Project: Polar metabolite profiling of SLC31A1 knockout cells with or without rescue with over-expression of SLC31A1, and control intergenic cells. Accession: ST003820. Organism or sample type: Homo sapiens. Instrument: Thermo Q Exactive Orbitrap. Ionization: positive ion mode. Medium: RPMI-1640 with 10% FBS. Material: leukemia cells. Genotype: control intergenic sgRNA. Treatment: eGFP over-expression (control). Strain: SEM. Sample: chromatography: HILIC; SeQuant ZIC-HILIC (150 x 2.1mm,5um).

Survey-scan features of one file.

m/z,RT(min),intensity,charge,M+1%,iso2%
180.871,18.40,3.8e5,-,-,-
276.832,18.40,3.6e5,-,-,-
356.778,18.40,3.2e5,-,-,-
234.840,18.40,1.9e5,-,-,-
314.787,18.43,8.6e5,-,-,-
354.780,18.43,7.4e5,-,-,-
232.842,18.43,6.7e5,-,-,-
316.786,18.43,2.8e5,-,-,-
476.718,18.43,2.6e5,-,-,-
232.040,18.43,2.5e5,-,-,-
376.788,18.43,2.1e5,-,-,-
370.754,18.43,2.1e5,-,-,-
520.709,18.43,1.6e5,-,-,-
210.089,18.45,5.7e5,1,10,-
277.095,18.45,3.1e5,1,15,-
436.726,18.45,2.2e5,-,-,-
558.664,18.45,1.7e5,-,-,-
172.919,18.48,1.4e5,-,-,-
234.918,18.65,4.8e5,-,-,-
494.768,18.65,1.8e5,-,-,-
372.830,18.81,3.0e5,-,-,-
250.892,18.84,9.0e5,-,-,-
290.884,18.84,6.7e5,-,-,-
356.856,18.84,3.7e5,-,-,-
396.849,18.84,2.8e5,-,-,-
412.823,18.84,2.3e5,-,-,-
462.821,18.84,2.0e5,-,-,-
478.794,18.84,1.6e5,-,-,-
502.813,18.84,1.4e5,-,-,-
274.910,19.06,7.2e5,-,-,-
340.882,19.06,3.1e5,-,-,-
146.159,19.22,1.6e5,-,-,-
343.145,19.25,2.9e5,-,-,-
380.875,19.50,2.2e5,-,-,-
143.040,19.58,1.3e6,-,-,-
